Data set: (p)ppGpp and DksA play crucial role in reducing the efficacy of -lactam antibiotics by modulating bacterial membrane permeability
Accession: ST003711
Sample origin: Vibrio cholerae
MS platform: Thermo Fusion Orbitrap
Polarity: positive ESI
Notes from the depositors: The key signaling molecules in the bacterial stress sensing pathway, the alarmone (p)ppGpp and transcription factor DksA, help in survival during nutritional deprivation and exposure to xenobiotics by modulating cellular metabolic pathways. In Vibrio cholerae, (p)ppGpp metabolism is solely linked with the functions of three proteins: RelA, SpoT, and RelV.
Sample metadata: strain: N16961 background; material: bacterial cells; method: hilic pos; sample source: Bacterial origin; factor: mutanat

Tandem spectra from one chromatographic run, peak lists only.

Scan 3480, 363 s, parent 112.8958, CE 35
97.1330 999
64.0976 949
95.0856 926
67.9438 904

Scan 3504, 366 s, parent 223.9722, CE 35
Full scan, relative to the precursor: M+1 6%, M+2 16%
223.9727 999
94.9299 671
111.0034 512
58.0153 480
209.9296 462
57.0161 439

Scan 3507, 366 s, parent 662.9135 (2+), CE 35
662.9165 999
86.0969 350
199.1814 140
129.1028 77
84.0813 74
227.1763 71
258.1095 50
301.1891 47
549.8297 40
614.3917 33
72.0812 30
244.1664 30
70.0653 29
187.0717 27
515.3208 26
414.2729 25
300.1562 24
606.3735 22

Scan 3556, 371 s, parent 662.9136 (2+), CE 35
662.9163 999
86.0968 401
199.1814 100
173.5540 80
129.1026 71
617.1954 71
92.8864 65
258.1091 65
147.1440 65
79.4572 65
473.5470 64
477.1382 62
121.7533 60
1278.4713 60
84.1019 58
109.7696 57
244.1658 55
212.8523 54

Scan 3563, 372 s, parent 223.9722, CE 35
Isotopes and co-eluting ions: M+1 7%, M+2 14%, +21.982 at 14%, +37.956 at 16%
112.0509 999
74.6204 783
221.2486 736
93.6197 726
55.4693 699
74.6418 697
59.6507 683
134.2093 673
184.0437 648
117.6217 628
76.4845 606
130.2159 605
85.6120 562

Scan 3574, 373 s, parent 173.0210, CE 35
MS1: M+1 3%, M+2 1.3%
98.9847 999
70.0655 328
57.0340 30

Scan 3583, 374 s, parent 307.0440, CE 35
174.8965 999
149.0240 382
149.9916 337
185.8322 283
149.9742 282
156.8859 273
150.0005 267
249.1649 266
150.0096 250
259.9689 239
249.1835 236
136.0741 235
87.9822 218
257.7089 218

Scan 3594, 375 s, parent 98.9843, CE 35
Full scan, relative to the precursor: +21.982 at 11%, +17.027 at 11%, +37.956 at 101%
98.9846 999
81.0451 283
84.7582 256
67.3653 237
75.1615 226
64.4943 223
76.5632 207
84.7550 195

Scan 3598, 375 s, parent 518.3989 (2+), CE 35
518.4008 999
114.0919 443
228.1601 149
209.1655 138
347.0264 120
678.5370 116
341.2455 110
137.0463 108
565.4456 106
195.0025 106
274.3953 99
586.9622 95
419.1988 89
451.7421 87
527.3058 86
173.5326 82
108.0405 76
275.7771 76

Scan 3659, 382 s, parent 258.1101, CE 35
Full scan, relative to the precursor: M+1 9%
104.1075 999
125.0003 249
86.0969 182
258.1110 127
184.0740 99
60.0810 63
98.9845 35
71.0732 30

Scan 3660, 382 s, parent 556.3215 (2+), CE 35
556.3241 999
86.0969 273
116.0711 206
197.1290 98
70.0656 96
129.1028 87
226.1557 72
540.3157 55
215.1392 53
326.1723 53
142.1230 51
298.0530 49
187.1444 49
173.5346 46
203.1039 45
498.7909 44
655.3798 44
231.0982 38

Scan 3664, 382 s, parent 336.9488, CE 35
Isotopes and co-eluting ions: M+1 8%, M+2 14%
336.9500 999
103.0758 595
59.0494 507
156.8860 421
112.0508 368
57.0702 304
174.8965 258
71.0857 257
85.1014 250
169.1384 231
166.1824 193

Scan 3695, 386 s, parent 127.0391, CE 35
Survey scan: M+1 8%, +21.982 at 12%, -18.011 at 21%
84.0810 999
58.5996 388
60.2767 316
112.5812 296
105.8574 293
67.1383 286
92.7997 282
53.3209 281
67.3932 275
84.4207 273
65.0036 265
80.3505 260
97.3691 260
80.4662 259
100.7031 247

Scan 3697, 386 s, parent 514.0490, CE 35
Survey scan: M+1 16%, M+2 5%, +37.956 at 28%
254.0200 999
298.9936 92
210.9773 61
381.1047 39
192.9673 34
220.2020 31
313.0383 31
148.9537 29

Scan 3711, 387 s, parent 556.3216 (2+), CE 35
556.3243 999
86.0968 220
173.5360 207
116.0714 146
129.1031 124
84.0811 98
427.0979 90
469.8264 85
84.1177 83
649.8015 82
86.6487 82
72.7216 81
72.3944 79
443.0240 78
371.8166 77
145.0119 75
110.4358 75
120.8711 74

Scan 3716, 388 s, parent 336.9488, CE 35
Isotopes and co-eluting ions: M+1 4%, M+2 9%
336.9499 999
59.0494 772
103.0757 437
85.1014 315
174.8963 303
57.0700 270
150.0747 253
64.9118 217
61.9558 201

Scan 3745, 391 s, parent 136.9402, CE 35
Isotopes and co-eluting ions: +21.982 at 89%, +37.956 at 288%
81.0702 999
101.0124 455
67.0241 431
123.1526 429

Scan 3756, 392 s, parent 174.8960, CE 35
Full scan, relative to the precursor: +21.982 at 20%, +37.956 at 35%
100.0761 999
138.8316 164
50.9064 131

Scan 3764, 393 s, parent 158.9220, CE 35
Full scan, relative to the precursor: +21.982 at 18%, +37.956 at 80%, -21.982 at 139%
72.0811 999
67.9714 699
53.6788 655
97.5847 654
66.5393 652
62.3859 631
66.6523 631

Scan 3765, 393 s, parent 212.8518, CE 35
212.8527 999
94.9299 223
154.0251 208
107.1266 189

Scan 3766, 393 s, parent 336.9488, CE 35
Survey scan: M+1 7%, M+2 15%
59.0494 999
103.0757 750
85.1015 602
336.9494 541
57.0702 418
236.2827 347
165.0344 342
71.0858 333
96.0165 314
67.9435 299
251.2771 278

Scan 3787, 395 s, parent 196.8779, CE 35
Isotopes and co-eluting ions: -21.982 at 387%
196.8782 999
150.0010 553
149.9913 494
178.8683 483
179.0332 409

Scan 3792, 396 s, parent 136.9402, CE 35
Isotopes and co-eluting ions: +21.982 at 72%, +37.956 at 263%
119.0357 999
81.0702 869
88.0790 669
132.0250 660
78.0045 645
83.0939 620
61.9700 565

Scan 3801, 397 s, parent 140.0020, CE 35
91.1209 999
59.6084 992
64.2873 858
51.4808 826
53.3236 733

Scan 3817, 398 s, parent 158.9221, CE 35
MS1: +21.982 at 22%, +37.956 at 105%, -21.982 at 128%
152.1680 999
93.7162 872
118.5539 851
111.1800 842
119.3658 828
72.0811 775
68.2729 760
59.5010 756

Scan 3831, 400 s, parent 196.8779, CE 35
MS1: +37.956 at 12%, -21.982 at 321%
196.8786 999
78.1059 637
103.8548 612
169.3497 599
177.5272 585
78.1453 552

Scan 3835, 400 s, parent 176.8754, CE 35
176.8758 999
160.7826 287
149.6538 261
113.3095 252
69.3614 248
71.2588 245
68.3023 235
116.7776 232
59.5560 225
79.4748 220

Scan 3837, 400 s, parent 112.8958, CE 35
71.9300 999
67.0701 875
67.0728 827

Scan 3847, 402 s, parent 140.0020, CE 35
59.0996 999
94.0368 975
75.7328 971
61.9790 945
135.3960 922
54.4045 831

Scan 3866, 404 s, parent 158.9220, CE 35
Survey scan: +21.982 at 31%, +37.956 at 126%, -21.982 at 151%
72.0448 999
55.9935 883
141.0290 827
79.0668 757

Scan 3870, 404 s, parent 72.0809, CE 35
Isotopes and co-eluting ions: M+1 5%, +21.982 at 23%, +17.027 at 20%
72.0812 999
60.6344 140
62.2534 130

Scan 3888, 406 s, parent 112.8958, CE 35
95.8660 999
50.1391 877
52.9242 849

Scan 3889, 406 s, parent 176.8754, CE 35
176.8757 999
149.9877 383
127.4477 376
63.2962 357
60.1974 337
81.5591 335
71.6973 320
59.5541 318
101.5586 305
75.5662 304
50.5855 301
67.3312 291
67.5163 279

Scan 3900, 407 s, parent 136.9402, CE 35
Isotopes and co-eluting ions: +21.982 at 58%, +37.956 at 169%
114.6777 999
93.2442 906
64.1467 828
99.4199 711

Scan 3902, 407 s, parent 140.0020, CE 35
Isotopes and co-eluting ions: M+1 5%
69.0338 999
64.3686 747
61.5625 672
76.6028 651
57.1397 594
67.8997 548

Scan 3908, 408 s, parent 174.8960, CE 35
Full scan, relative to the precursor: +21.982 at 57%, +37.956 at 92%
100.0760 999
129.8621 361
56.4397 351
135.5176 327
73.8727 308
79.2684 308
81.4170 305
165.5618 300
52.1054 285
93.6869 284
85.7039 282

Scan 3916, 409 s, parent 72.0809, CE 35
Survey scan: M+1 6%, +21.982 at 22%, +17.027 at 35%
72.0812 999
69.7057 218
69.7031 210
60.1452 204
60.0630 197
67.5220 196

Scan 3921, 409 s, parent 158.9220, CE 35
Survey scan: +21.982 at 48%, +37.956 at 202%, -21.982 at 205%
69.7361 999
113.1579 979
76.3748 861
66.7409 855
79.2908 813
132.0795 810
82.6452 801

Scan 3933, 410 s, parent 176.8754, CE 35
176.8759 999
91.0692 207
64.9881 205
86.0479 200
113.9783 182

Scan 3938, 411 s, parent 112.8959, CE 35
68.5527 999
60.1590 967
112.8965 945
68.7897 929
106.0791 928

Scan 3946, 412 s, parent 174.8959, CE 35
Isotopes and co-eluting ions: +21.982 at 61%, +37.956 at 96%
100.0762 999
72.0448 218
88.0755 157
165.7412 143
93.7906 139
142.3279 138
77.7736 131
67.8054 122
161.2791 121
65.4097 112

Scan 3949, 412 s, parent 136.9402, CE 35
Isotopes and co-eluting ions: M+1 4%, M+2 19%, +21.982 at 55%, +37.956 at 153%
119.0356 999
95.0858 853
91.0546 773

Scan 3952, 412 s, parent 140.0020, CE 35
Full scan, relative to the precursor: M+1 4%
137.8304 999
69.0337 972
67.0472 908
53.0248 848

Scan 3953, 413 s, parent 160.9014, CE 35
160.9021 999
50.0805 691
69.3038 653
67.9081 642
134.8163 641
134.5446 626
53.4193 619
103.4426 609
101.5530 601

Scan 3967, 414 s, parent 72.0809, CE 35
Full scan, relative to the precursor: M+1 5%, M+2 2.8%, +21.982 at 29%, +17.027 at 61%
72.0812 999
62.1088 160
61.2053 149
59.2176 147
63.9502 140

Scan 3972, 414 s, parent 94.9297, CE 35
94.9300 999
93.1416 695
88.8766 644
83.4248 637
75.5325 629
75.2513 572
78.3277 538

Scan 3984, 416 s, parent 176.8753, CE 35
176.8758 999
134.7073 194
54.0970 175
96.1105 162
91.4294 160
138.5184 160
59.3523 156
111.5852 152
68.2106 148
68.9123 147

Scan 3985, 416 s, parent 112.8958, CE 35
70.0655 999
64.9745 824
93.8973 785
51.0425 768

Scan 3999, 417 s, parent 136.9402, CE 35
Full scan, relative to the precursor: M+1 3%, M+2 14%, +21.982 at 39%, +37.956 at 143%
81.0702 999

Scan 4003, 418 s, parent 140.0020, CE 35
69.0338 999
137.8222 715
123.9753 660
107.1254 639

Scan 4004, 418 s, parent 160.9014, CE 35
160.9018 999
58.9144 438
58.9903 438
67.0916 416
145.8618 409

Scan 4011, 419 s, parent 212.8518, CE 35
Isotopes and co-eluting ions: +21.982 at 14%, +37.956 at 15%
212.8526 999
173.5353 658
197.5255 279
199.4919 236
131.4392 235
58.0036 234
67.4238 225
207.4591 224
114.7387 221
115.5919 219
63.1342 188

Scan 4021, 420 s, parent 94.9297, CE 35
94.9300 999
51.7030 888
59.1089 871
62.2379 784

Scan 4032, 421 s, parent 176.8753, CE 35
176.8760 999
132.8653 56
65.0152 51
73.0110 51

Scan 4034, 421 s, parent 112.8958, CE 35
112.8959 999
65.0172 379
70.0654 354

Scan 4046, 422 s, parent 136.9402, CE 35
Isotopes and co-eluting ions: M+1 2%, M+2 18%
81.0703 999
67.0601 643
61.9836 554

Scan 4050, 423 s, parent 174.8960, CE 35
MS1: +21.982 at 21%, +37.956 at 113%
100.0762 999
140.9051 196
94.9983 189
87.9504 180

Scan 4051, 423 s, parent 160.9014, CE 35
160.9021 999
110.9986 226
75.1039 208
96.0856 177
122.0249 169

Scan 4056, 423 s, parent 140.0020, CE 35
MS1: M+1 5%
69.0338 999
54.7963 745
71.1351 664
68.3536 656
103.3366 648
54.5514 638
129.3831 637
51.9477 628
53.1435 574

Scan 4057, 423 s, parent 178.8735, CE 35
178.8742 999
88.0220 37
64.0329 30
88.9017 30
